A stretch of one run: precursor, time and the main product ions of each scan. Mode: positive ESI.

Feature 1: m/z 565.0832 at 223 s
{"masses": [371.0566, 195.0368, 329.0105, 565.0801, 353.0513, 268.9535, 116.9673, 294.9988, 310.9986],
 "heights": [100, 39, 22, 15, 11, 7, 7, 5, 4]}

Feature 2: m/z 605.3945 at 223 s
{"masses": [605.3959, 411.0477, 217.0184, 484.3253, 195.0346],
 "heights": [100, 74, 72, 27, 4]}

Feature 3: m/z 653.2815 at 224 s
{"masses": [653.2858, 597.2179, 541.1636, 597.2388, 329.0995, 485.0955, 409.0583, 409.0712, 353.0013],
 "heights": [100, 27, 18, 9, 4, 3, 2, 2, 2]}

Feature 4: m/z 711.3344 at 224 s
{"masses": [711.3400, 59.0599],
 "heights": [100, 6]}

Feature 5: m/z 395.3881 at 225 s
{"masses": [201.0444, 395.3902, 201.0651, 219.0564, 195.0350, 98.9409, 293.2000, 121.0984, 232.9889, 148.8898, 127.0856, 377.3751, 353.1766],
 "heights": [100, 64, 17, 11, 10, 9, 8, 8, 7, 6, 5, 5, 4]}

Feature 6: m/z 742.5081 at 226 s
{"masses": [742.5021, 184.0747],
 "heights": [100, 22]}

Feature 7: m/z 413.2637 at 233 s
{"masses": [413.2664, 293.0055, 232.9827, 292.9956, 217.0164, 353.0193, 146.8724, 250.9873, 232.2630, 218.0150, 353.0604],
 "heights": [100, 61, 40, 22, 12, 10, 9, 7, 6, 4, 3]}

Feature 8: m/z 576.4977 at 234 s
{"masses": [559.4771, 576.4935, 279.2321, 541.4586, 558.4526, 523.4457, 403.3583, 177.1582, 475.3706, 209.1519, 196.0387],
 "heights": [100, 65, 39, 17, 15, 9, 6, 6, 5, 5, 4]}

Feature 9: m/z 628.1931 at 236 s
{"masses": [371.1010, 355.0709, 628.1904, 445.1236, 281.0510, 223.0654, 341.0213, 267.0005, 297.0810, 429.0869, 207.0359, 353.9504, 241.0725, 593.1700, 611.1724, 567.8743, 225.0442],
 "heights": [100, 98, 58, 40, 24, 24, 23, 22, 22, 14, 12, 10, 9, 9, 8, 6, 5]}

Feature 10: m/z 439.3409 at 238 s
{"masses": [439.3461, 351.3205, 333.3173, 395.3516, 135.1234, 109.1001, 127.0730, 379.3293],
 "heights": [100, 71, 63, 46, 15, 10, 8, 6]}

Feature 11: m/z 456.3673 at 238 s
{"masses": [439.3440, 456.3726, 351.3225, 333.3116, 317.3191, 379.3275, 361.3115, 351.3382, 315.3075, 395.3496, 361.3477, 333.3398, 189.1580, 207.1768, 301.2878, 165.0883, 127.0770],
 "heights": [100, 57, 39, 28, 26, 24, 24, 22, 15, 14, 9, 9, 9, 7, 6, 6, 4]}

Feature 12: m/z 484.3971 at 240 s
{"masses": [411.2672, 175.0154, 355.2020, 355.2177, 231.0784, 411.2354],
 "heights": [100, 18, 15, 13, 10, 5]}

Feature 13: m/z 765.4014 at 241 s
{"masses": [748.3721, 542.1991, 765.3931, 322.1262, 748.3344, 748.4136, 378.1848, 440.0943, 748.4333],
 "heights": [100, 35, 28, 12, 10, 9, 6, 4, 4]}

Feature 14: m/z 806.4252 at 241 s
{"masses": [806.4246, 721.3983, 414.2732, 59.0627],
 "heights": [100, 12, 9, 4]}

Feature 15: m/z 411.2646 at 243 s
{"masses": [217.0172, 411.2698, 355.2018, 175.0158, 231.0776],
 "heights": [100, 28, 25, 18, 9]}

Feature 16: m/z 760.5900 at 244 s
{"masses": [760.5827, 184.0722, 742.5302, 742.4700, 195.0339, 235.1507],
 "heights": [100, 20, 17, 4, 2, 1]}

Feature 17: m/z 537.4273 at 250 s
{"masses": [537.4283, 59.0636, 59.0690, 337.2061, 195.0415],
 "heights": [100, 21, 14, 11, 5]}

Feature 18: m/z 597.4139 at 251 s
{"masses": [597.4138, 317.1805],
 "heights": [100, 15]}

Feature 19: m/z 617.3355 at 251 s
{"masses": [451.1617, 244.9959, 617.3322, 558.1727, 451.2036, 199.0350, 355.1008, 301.0661, 111.1182],
 "heights": [100, 76, 63, 60, 32, 32, 16, 13, 8]}

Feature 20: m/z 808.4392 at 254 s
{"masses": [808.4324, 614.1762, 749.3744, 750.4420, 614.2033, 616.1782, 59.0666],
 "heights": [100, 54, 23, 19, 18, 11, 3]}

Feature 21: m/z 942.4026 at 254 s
{"masses": [942.4047, 195.0353, 748.3653, 542.1955, 748.3992],
 "heights": [100, 58, 11, 7, 4]}

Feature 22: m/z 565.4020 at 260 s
{"masses": [371.0549, 195.0360, 329.0085, 565.4027, 310.9973, 116.9685, 268.9498],
 "heights": [100, 29, 15, 9, 6, 5, 4]}

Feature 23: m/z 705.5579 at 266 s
{"masses": [705.5551, 184.0731, 451.3287, 687.5530, 687.5327, 465.3429, 645.3684, 451.3618, 185.0816, 86.0995],
 "heights": [100, 62, 15, 9, 7, 5, 4, 3, 3, 3]}

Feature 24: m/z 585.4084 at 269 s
{"masses": [585.4146, 195.0359, 116.9673, 373.0623, 525.1893, 524.9778],
 "heights": [100, 97, 13, 7, 5, 5]}

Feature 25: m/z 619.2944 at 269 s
{"masses": [619.2961, 507.1744, 563.2371, 451.1058, 277.0996, 601.0043],
 "heights": [100, 34, 26, 9, 5, 3]}

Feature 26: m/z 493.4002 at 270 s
{"masses": [433.0097, 493.4051, 59.0670, 223.0504, 433.1572, 73.0508],
 "heights": [100, 84, 63, 37, 22, 16]}

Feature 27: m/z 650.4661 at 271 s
{"masses": [650.4700, 184.0686, 220.0827, 202.0685, 125.0250, 125.0006, 156.0629, 430.3705],
 "heights": [100, 35, 27, 7, 4, 3, 3, 2]}

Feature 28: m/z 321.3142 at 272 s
{"masses": [321.3128, 195.0338, 149.0235, 127.0850],
 "heights": [100, 29, 16, 4]}

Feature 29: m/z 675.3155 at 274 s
{"masses": [675.3138, 442.9816, 184.0710, 186.0810, 480.9489, 637.0217, 617.1777, 480.9752, 618.9996],
 "heights": [100, 23, 20, 9, 9, 8, 7, 6, 3]}

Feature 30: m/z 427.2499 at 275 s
{"masses": [427.2545, 247.0600, 179.0015, 232.9950, 339.0431, 217.0226, 195.0396, 164.9832, 164.9912, 233.1312, 232.9857, 219.1474, 148.8951],
 "heights": [100, 53, 47, 16, 15, 9, 9, 7, 6, 5, 5, 5, 4]}

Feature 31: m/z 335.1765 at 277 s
{"masses": [335.1747, 271.2050, 256.9656, 294.0061, 283.1479, 223.0549, 159.0847, 141.1008, 57.0749, 233.9826, 214.9494, 146.8708, 232.9857],
 "heights": [100, 44, 36, 29, 19, 17, 14, 13, 11, 9, 8, 7, 4]}

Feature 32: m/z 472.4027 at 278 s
{"masses": [472.4002, 417.1556, 297.2795, 271.2519, 412.3844, 216.1568],
 "heights": [100, 35, 21, 8, 7, 5]}

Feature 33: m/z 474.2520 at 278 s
{"masses": [418.1620, 417.1616, 147.0206, 229.0012, 362.0999, 165.0308],
 "heights": [100, 19, 10, 6, 6, 5]}

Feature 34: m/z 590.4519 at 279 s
{"masses": [590.4535, 184.0737, 104.1098],
 "heights": [100, 12, 4]}

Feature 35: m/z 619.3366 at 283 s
{"masses": [453.1085, 509.1803, 431.1378, 619.3344, 223.0509],
 "heights": [100, 79, 49, 44, 35]}

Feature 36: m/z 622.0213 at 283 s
{"masses": [509.1860, 565.2483, 453.1229, 223.0521, 279.1155, 335.1775, 271.2061, 433.1557, 566.2527, 510.1897, 397.0620, 215.1439, 205.0426, 454.1323],
 "heights": [100, 65, 39, 30, 23, 20, 16, 15, 15, 15, 9, 8, 5, 4]}

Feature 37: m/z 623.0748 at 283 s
{"masses": [510.1881, 566.2510, 509.1844, 454.1256, 223.0513, 511.1920, 567.2519, 336.1805, 453.1230, 335.1759, 279.1140, 280.1190, 434.1576, 565.2519, 224.0544, 272.2095, 271.2077, 433.1504, 620.3519, 215.1441, 398.0614, 397.0585],
 "heights": [100, 74, 34, 26, 22, 21, 20, 19, 18, 16, 16, 16, 14, 12, 11, 11, 8, 6, 6, 6, 5, 5]}

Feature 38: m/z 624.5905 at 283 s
{"masses": [512.1940, 568.2573, 511.1910, 567.2536, 456.1313, 455.1289, 224.0547, 223.0518, 510.1904, 280.1178, 281.1196, 225.0580, 337.1835, 336.1812, 454.1255, 272.2089, 435.1592, 279.1154, 436.1630, 338.1860, 271.2056, 622.3407, 273.2108, 399.0645, 434.1553, 282.1213, 335.1776, 226.0602, 216.1483],
 "heights": [100, 81, 64, 26, 25, 22, 15, 15, 14, 13, 11, 11, 11, 11, 10, 10, 9, 8, 7, 7, 6, 5, 5, 5, 5, 5, 4, 4, 4]}

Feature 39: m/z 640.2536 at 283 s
{"masses": [623.3160, 511.1900, 622.3131, 567.2547, 510.1872, 566.2513, 455.1281, 454.1261],
 "heights": [100, 21, 18, 18, 13, 8, 5, 4]}

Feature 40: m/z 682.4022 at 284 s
{"masses": [622.3134, 510.1891, 566.2513, 621.3102, 509.1848, 565.2477, 454.1259, 453.1224, 336.1805, 335.1774, 279.1148, 223.0517, 280.1177, 272.2093],
 "heights": [100, 39, 38, 21, 20, 11, 10, 7, 7, 7, 6, 5, 4, 4]}

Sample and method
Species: Homo sapiens
Method: QTOF positive mode
Material: plasma
Dataset: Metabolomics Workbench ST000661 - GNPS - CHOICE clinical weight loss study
